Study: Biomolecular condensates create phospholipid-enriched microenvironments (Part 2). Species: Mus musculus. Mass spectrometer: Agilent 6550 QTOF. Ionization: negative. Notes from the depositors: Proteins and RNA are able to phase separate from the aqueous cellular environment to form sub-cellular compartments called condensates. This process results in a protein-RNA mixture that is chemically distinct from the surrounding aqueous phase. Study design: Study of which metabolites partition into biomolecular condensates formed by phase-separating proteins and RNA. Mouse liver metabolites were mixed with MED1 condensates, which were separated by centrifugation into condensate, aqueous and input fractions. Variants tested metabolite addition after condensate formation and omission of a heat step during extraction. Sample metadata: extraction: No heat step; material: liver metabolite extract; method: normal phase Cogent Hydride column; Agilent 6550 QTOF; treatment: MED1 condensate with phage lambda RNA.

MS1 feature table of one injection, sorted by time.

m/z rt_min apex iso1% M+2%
147.031 26.32 1.7e4 - -
223.011 26.32 1.6e4 - -
222.013 26.32 1.1e4 - -
161.047 26.32 6.3e3 - -
832.891 26.32 5.5e3 - -
203.034 26.32 4.5e3 - -
243.990 26.32 4.2e3 - -
164.986 26.34 1.5e4 - -
44.998 26.34 1.3e4 - -
145.034 26.34 1.0e4 - -
584.930 26.34 4.7e3 - -
810.909 26.34 4.7e3 - -
103.024 26.35 2.4e4 - -
162.043 26.35 1.9e4 - -
772.953 26.35 1.2e4 - -
178.006 26.35 7.0e3 - -
486.955 26.35 6.3e3 - -
774.952 26.35 5.9e3 - -
205.052 26.35 4.6e3 - -
981.019 26.35 4.3e3 - -
280.048 26.37 1.7e4 - -
117.020 26.37 1.6e4 - -
734.997 26.37 1.6e4 - -
192.992 26.37 1.1e4 - -
388.979 26.37 1.0e4 - -
163.988 26.37 7.3e3 - -
756.980 26.37 6.6e3 - -
736.997 26.37 5.5e3 - -
336.021 26.37 5.2e3 - -
281.045 26.39 1.4e4 - -
117.056 26.39 7.0e3 - -
176.059 26.39 6.4e3 - -
115.040 26.39 5.8e3 - -
279.049 26.40 1.3e4 - -
1027.087 26.40 8.0e3 - -
269.009 26.40 7.7e3 - -
381.017 26.40 5.2e3 - -
697.041 26.42 2.5e4 26 30
202.999 26.42 9.3e3 - -
358.997 26.42 8.9e3 - -
719.023 26.42 8.3e3 - -
352.035 26.42 7.0e3 - -
343.055 26.43 8.5e3 - -
225.004 26.43 7.8e3 - -
120.035 26.45 1.6e4 - -
189.035 26.45 9.7e3 - -
206.050 26.45 6.3e3 - -
351.021 26.47 2.5e4 - -
660.088 26.47 1.2e4 - -
989.130 26.48 1.4e4 - -
681.067 26.48 1.4e4 - -
209.992 26.48 8.8e3 - -
188.039 26.48 8.0e3 - -
277.999 26.48 7.4e3 - -
113.989 26.50 7.6e3 - -
160.936 26.50 7.3e3 - -
408.993 26.50 7.0e3 - -
661.085 26.52 1.0e4 - -
230.988 26.52 8.7e3 - -
1035.993 26.53 8.8e3 - -
144.033 26.53 7.6e3 - -
88.988 26.55 8.2e3 - -
358.037 26.57 8.8e3 - -
320.061 26.58 9.1e3 - -
312.022 26.60 8.5e3 - -
348.059 26.62 1.4e4 - -
376.986 26.62 8.0e3 - -
201.024 26.62 7.6e3 - -
353.034 26.63 1.4e4 - -
222.018 26.63 1.2e4 - -
92.996 26.63 8.5e3 - -
314.068 26.63 7.7e3 - -
176.999 26.65 1.2e4 - -
225.003 26.65 7.4e3 - -
207.047 26.67 8.3e3 - -
215.066 26.70 8.3e3 - -
351.046 26.72 1.9e4 - -
153.011 26.72 1.2e4 - -
152.019 26.72 9.7e3 - -
115.921 26.72 8.9e3 - -
392.009 26.72 8.4e3 - -
973.156 26.75 1.8e4 - -
269.009 26.75 8.9e3 - -
953.177 26.77 9.3e3 - -
365.017 26.77 8.9e3 - -
317.080 26.80 9.2e3 - -
190.020 26.82 1.2e4 - -
1035.993 26.82 1.2e4 - -
332.042 26.83 2.0e4 - -
253.998 26.85 1.2e4 - -
644.114 26.85 9.6e3 - -
289.032 26.86 1.7e4 - -
289.268 26.86 1.1e4 - -
294.984 26.90 1.2e4 - -
287.037 26.91 1.7e4 - -
980.016 26.91 1.7e4 - -
212.981 26.91 1.2e4 - -
333.038 26.93 1.2e4 - -
251.007 26.93 1.1e4 - -
320.061 26.93 8.8e3 - -
386.086 26.95 9.9e3 - -
196.027 27.00 1.3e4 - -
366.013 27.01 1.3e4 - -
952.178 27.03 1.4e4 - -
298.006 27.06 1.1e4 - -
207.995 27.08 1.6e4 - -
234.026 27.10 1.7e4 - -
161.021 27.10 1.1e4 - -
308.999 27.11 1.2e4 - -
326.989 27.13 1.4e4 - -
234.045 27.15 1.9e4 - -
674.041 27.20 1.5e4 - -
226.995 27.21 1.7e4 - -
254.995 27.21 1.3e4 - -
180.992 27.21 1.3e4 - -
210.988 27.23 1.2e4 - -
215.042 27.23 1.2e4 - -
139.998 27.28 1.2e4 - -
289.268 27.41 1.4e4 - -
326.989 27.41 1.4e4 - -
290.034 27.51 1.3e4 - -
957.183 27.56 1.5e4 - -
276.994 27.59 1.8e4 - -
294.984 27.63 1.3e4 - -
153.013 27.73 1.6e4 - -
295.012 27.79 1.6e4 - -
132.014 27.81 2.0e4 - -
120.035 27.81 1.6e4 - -
142.994 27.81 1.6e4 - -
346.000 27.91 1.5e4 - -
351.049 27.97 1.7e4 - -
275.058 27.99 1.7e4 - -
289.278 28.01 1.8e4 - -
391.008 28.09 1.6e4 - -
117.020 28.09 1.5e4 - -
330.045 28.16 1.5e4 - -
346.000 28.24 1.6e4 - -
355.028 28.32 1.7e4 - -
275.058 28.35 1.7e4 - -
289.274 28.55 2.0e4 - -
226.995 28.57 1.7e4 - -
276.994 28.65 1.6e4 - -
289.274 28.85 2.2e4 - -
